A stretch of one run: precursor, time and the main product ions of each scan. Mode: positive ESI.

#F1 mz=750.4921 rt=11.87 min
Low [≤ 10 %]	136.1311	158.9892	271.0220	294.9862	437.2375	623.4449	630.4103	693.4735	710.4097	712.5859	748.9849
Mid [10–30 %]	226.9877	362.9901	430.9835	633.4161	694.4775	712.5085	746.9720	747.9748
High [30–70 %]	710.5022	711.4978
Top [> 70 %]	709.4988

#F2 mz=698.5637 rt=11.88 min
Low [≤ 10 %]	159.9950	160.9913	216.9599	255.1728	311.3472	340.9585	414.4495	431.9939	493.0063	695.5791
Mid [10–30 %]	158.9913	179.1661	200.9921	227.0278	228.9899	498.9942	566.9900	663.0167	675.2260
High [30–70 %]	362.9875	430.9873
Top [> 70 %]	226.9893

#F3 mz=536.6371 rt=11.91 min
High [30–70 %]	234.1314	240.2644	255.2924	282.3237	285.2964	291.1509	335.2487	336.0215	380.3952	384.4106	394.7034	425.1044	462.2457	469.0036	492.5549	494.5332	500.3057	510.7290	533.8206	534.5078	534.5530
Top [> 70 %]	284.2943

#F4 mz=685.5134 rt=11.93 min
High [30–70 %]	115.0834	158.9639	214.1602	242.9232	277.2421	360.0344	410.8074	430.9145	433.2749	465.2243	479.9912	496.4996	521.6014	548.0299	550.8609	676.0542	677.3430	682.6900	683.4357	683.4985	683.9742
Top [> 70 %]	226.9495

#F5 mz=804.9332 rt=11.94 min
Low [≤ 10 %]	122.0965	155.9403	158.9683	227.9543	231.2030	300.1591	329.2433	431.9261	556.8641	566.8389	702.8585	770.0294	801.7062
Mid [10–30 %]	147.1204	294.9397	362.9286	430.9139	498.9031	634.8859	636.8781
Top [> 70 %]	146.1170	226.9514

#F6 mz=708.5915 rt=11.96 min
Low [≤ 10 %]	227.0054	363.2585	383.2379	405.0100	497.0981	497.3885	553.4639	608.5407	665.6127	704.6392	705.6479	706.6611
Mid [10–30 %]	440.3104	552.4645	607.5345	644.7498
High [30–70 %]	439.3085	496.3879	551.4599	664.6154
Top [> 70 %]	495.3861	663.6122

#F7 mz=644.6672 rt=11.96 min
Mid [10–30 %]	233.1326	331.3407
High [30–70 %]	159.0024	176.1237	206.1772	235.1087	307.0171	363.0080	408.0714	499.3990	507.2487	518.0109	544.7706	601.6191	607.0982	626.7395	639.5930	641.1086	642.5960	642.6335
Top [> 70 %]	227.0060	641.6022

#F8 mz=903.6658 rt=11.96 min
Low [≤ 10 %]	565.3749	631.4039	809.7202	810.7484
Mid [10–30 %]	159.0001	431.0180	499.0209	503.3768	635.0304	703.0315	771.0298	807.7043	825.7227	826.7316	839.0544	853.7360	854.7234	887.7702
High [30–70 %]	363.0111	885.7712	886.7685
Top [> 70 %]	227.0063

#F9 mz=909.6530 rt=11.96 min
Mid [10–30 %]	175.9970	228.0049	232.9503	249.2207	295.0096	380.4252	431.0226	499.0224	556.3693	599.3810	632.4141	635.0279	685.5970	703.0261	771.0309	827.7480	839.0314	905.7927
High [30–70 %]	363.0126	581.3524	631.4097
Top [> 70 %]	227.0067

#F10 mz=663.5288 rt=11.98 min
Low [≤ 10 %]	187.8760	346.9440	619.3806
Mid [10–30 %]	159.0370	227.0609	321.0177	327.2437	345.0818	383.3223	440.4200	496.5083	497.5110	551.5921	552.5982	608.6907	661.7692	661.8896
High [30–70 %]	363.0970	431.1219	607.6819
Top [> 70 %]	439.4124	495.5012

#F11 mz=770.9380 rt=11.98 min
Low [≤ 10 %]	109.1386	226.9723	263.2467	295.0714	444.5104	473.3062	569.1725	631.1399	636.2099	702.7381	703.2110	705.9628	768.4034
Mid [10–30 %]	108.1318	363.0965	500.1324	567.1644	635.1737
High [30–70 %]	159.0400	431.1191	499.1426
Top [> 70 %]	227.0599

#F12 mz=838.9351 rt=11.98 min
Low [≤ 10 %]	150.0080	178.2024	245.0785	295.0800	541.1703	658.0704	705.1751	752.9465	821.4330	835.9908
Mid [10–30 %]	159.0383	177.2265	228.0637	431.1212	499.1387	635.1824	685.7615	703.1998	771.2169
High [30–70 %]	363.0997	567.1628
Top [> 70 %]	227.0587

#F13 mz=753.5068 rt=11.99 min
Low [≤ 10 %]	159.0435	160.1533	227.0635	330.3363	350.3851	423.4954	494.7730	495.5303	499.1342	559.5585	560.5378	620.7186	673.0833	687.8542	750.9001
Mid [10–30 %]	687.7742	709.7193	710.7227	711.7156	712.7445
High [30–70 %]	686.7697
Top [> 70 %]	685.7627

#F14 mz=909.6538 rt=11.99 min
Mid [10–30 %]	159.0403	249.2772	431.1190	499.1424	499.2054	537.4736	567.1578	581.4880	613.5366	632.5569	635.1827	686.7849	703.1941	771.2286	772.2347	839.2383	906.0044	906.9968
High [30–70 %]	363.0972	582.5025
Top [> 70 %]	227.0611	631.5538

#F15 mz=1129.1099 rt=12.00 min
Low [≤ 10 %]	159.0417	245.0598	267.7541	295.0740	448.1159	449.6653	451.6595	461.5511	468.7717	469.2665	499.1342	533.1490	579.4745	644.4388	856.2232	869.8810	1030.2886	1069.7939
Mid [10–30 %]	227.0590	685.7574
High [30–70 %]	467.7583
Top [> 70 %]	466.7558

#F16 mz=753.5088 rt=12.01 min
Low [≤ 10 %]	159.0346	227.0598	323.0668	363.1076	411.3143	424.4793	437.3023	485.5033	500.5230	524.4861	595.2034	670.1080	709.7214	711.7167	712.7194	714.7181	727.8105	749.8820
Mid [10–30 %]	687.7693	710.7252
High [30–70 %]	686.7700
Top [> 70 %]	685.7639

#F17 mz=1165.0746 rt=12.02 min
Low [≤ 10 %]	228.0566	306.1384	421.0890	431.1204	499.1926	502.7383	632.5714	685.9034	703.7655	746.4682	881.4072	924.4501	1011.2650	1085.7896	1119.7791
Mid [10–30 %]	363.1016	499.1416	687.7747	709.4844
High [30–70 %]	227.0582	686.7692
Top [> 70 %]	685.7646

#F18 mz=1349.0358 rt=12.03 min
Low [≤ 10 %]	363.0973	369.3876	431.1170	482.3094	541.1593	541.9744	586.5367	608.0981	615.4179	669.3641	710.6436	742.5669	763.8574	867.1408	907.2616	963.3215	1006.8755	1309.3014
Mid [10–30 %]	227.0571	687.7759
High [30–70 %]	686.7696
Top [> 70 %]	685.7657

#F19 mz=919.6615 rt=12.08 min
Low [≤ 10 %]	244.0590	295.0822	513.4774	652.1738	660.6066
Mid [10–30 %]	159.0404	476.4823	503.4884	504.5014	531.5045	532.4991	559.5050	593.5496	609.5800	659.6088	678.6302	832.9510	901.9753
High [30–70 %]	227.0598	592.5491	677.6260
Top [> 70 %]	591.5475

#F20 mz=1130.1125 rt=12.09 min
Low [≤ 10 %]	148.1451	191.1456	368.2831	413.3934	448.1147	467.8325	468.7661	469.5667	507.3698	557.0197	567.1567	567.1927	635.1915	771.2183	780.2313	789.3302	839.2470	852.8536	1060.2135
Mid [10–30 %]	227.0630	467.7632
Top [> 70 %]	466.7599

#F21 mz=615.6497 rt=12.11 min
High [30–70 %]	219.2561	227.0623	238.2241	295.0808	333.3144	371.8472	405.3999	413.1140	415.0173	466.4707	475.4281	483.1575	495.8075	521.8388	525.3682	547.7486	585.6644	607.6465	613.6282
Top [> 70 %]	235.2416	359.8264	612.2259

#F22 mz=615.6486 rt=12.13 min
High [30–70 %]	108.0215	159.0405	191.1154	219.0266	227.0606	231.0362	350.3762	358.3259	363.3046	413.4327	447.0933	479.3336	523.3773	546.7297	551.6082	597.1697	611.7211	612.7181	613.2184	613.6029
Top [> 70 %]	584.6638	612.2184

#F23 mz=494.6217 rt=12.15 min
Low [≤ 10 %]	146.9772	210.8076	272.0450	357.3124	360.3927	368.3400	369.6513	411.1583	443.3802	453.1940	491.4740	491.7961
Mid [10–30 %]	159.0402	295.0658	363.1016	381.9816	448.0104	465.7401	469.4196	473.8844	492.7760
Top [> 70 %]	227.0609

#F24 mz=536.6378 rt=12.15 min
High [30–70 %]	149.1154	149.1422	220.2473	221.1935	251.9315	281.9685	299.2044	301.3184	319.9561	357.3314	358.3215	416.4943	452.0085	505.3406	518.8140	533.6190	533.7995	534.2734	534.5172	534.5770	534.8669
Top [> 70 %]	492.7849

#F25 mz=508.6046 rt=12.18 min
High [30–70 %]	145.0005	186.1757	227.0633	244.0618	304.9392	306.1776	325.0705	363.1028	410.0370	431.1370	438.0947	439.3563	440.3657	441.5112	465.7508	506.5893	506.9702
Top [> 70 %]	159.0401	466.7340	505.7520	506.8064

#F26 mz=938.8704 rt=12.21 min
Mid [10–30 %]	159.0385	227.1111	237.1257	243.0867	275.2617	277.3066	363.1040	431.1221	495.3691	499.1431	506.8105	537.4943	627.6033	635.1872	667.3883	699.6132	700.6267	771.2253	839.2439	935.1835	936.5838
Top [> 70 %]	227.0612

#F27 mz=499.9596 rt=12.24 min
Low [≤ 10 %]	164.0200	184.9782	229.0645	242.2704	297.0865	301.3105	321.0212	365.1066	431.1199	455.5470	456.5500	457.1839	457.4903	496.8109	497.5133	497.5444	497.8029
Mid [10–30 %]	159.0404	228.0653	295.0832
High [30–70 %]	363.0983
Top [> 70 %]	227.0607

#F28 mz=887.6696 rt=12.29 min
Mid [10–30 %]	294.9493	311.9234	522.2457	531.2405	532.2487	548.2384	548.3320	550.2555	559.2289	593.2749	720.8603	870.5473	885.7009
High [30–70 %]	226.9500	362.9274	549.2467	591.2592	592.2628	608.2650	610.2692	611.2864
Top [> 70 %]	609.2704

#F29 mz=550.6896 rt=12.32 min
High [30–70 %]	146.1163	242.9259	254.2774	362.9324	404.9118	430.9042	481.2205	481.2635	498.9046	508.2812	509.3808	509.5406	548.3458	548.8351
Top [> 70 %]	226.9506	268.9656	270.3182	493.5614	519.4578	547.3055	547.8352	548.5736

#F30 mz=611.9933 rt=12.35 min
High [30–70 %]	129.9878	200.9563	226.9523	242.0000	278.1905	282.3178	283.2592	335.2565	400.9944	409.8684	429.1927	474.9436	492.5490	515.9141	540.9359	609.3627	609.4849	609.7152
Top [> 70 %]	242.9294	404.9125	608.5295	608.6786

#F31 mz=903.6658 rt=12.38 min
Low [≤ 10 %]	296.9443	490.8667	503.2534	536.7136	537.2459	614.2673	625.2538	900.7254	901.5552
Mid [10–30 %]	158.9604	227.9520	294.9354	430.9158	498.9021	566.8821	613.2364	631.2523	634.8785	702.8621	770.8527
High [30–70 %]	362.9320
Top [> 70 %]	226.9507

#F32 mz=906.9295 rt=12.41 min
Low [≤ 10 %]	188.9281	246.9027	470.9326	557.2507	567.8928	636.8760	731.0689
Mid [10–30 %]	294.9368	498.8958	581.2169	631.2567	702.8635	770.8505	838.8518	887.5544	903.5790
High [30–70 %]	158.9629	362.9271	430.9172	566.8898	634.8694
Top [> 70 %]	226.9500

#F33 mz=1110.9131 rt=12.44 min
Low [≤ 10 %]	224.9822	227.9495	452.5051	498.3977	675.5767	704.8852	770.8466	775.1765	794.8327	797.4938	906.8311
Mid [10–30 %]	90.9776	226.9892	301.2108	498.9095	632.6982	838.8232	974.8075	1042.7902
High [30–70 %]	362.9240	430.9109
Top [> 70 %]	226.9507

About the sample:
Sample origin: Cyanobacteria
Acquired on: maXis
Preparation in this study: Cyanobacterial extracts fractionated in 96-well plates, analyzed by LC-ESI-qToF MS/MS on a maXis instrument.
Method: LC-ESI-qToF MS/MS, maXis
Title: Cyanobacteria
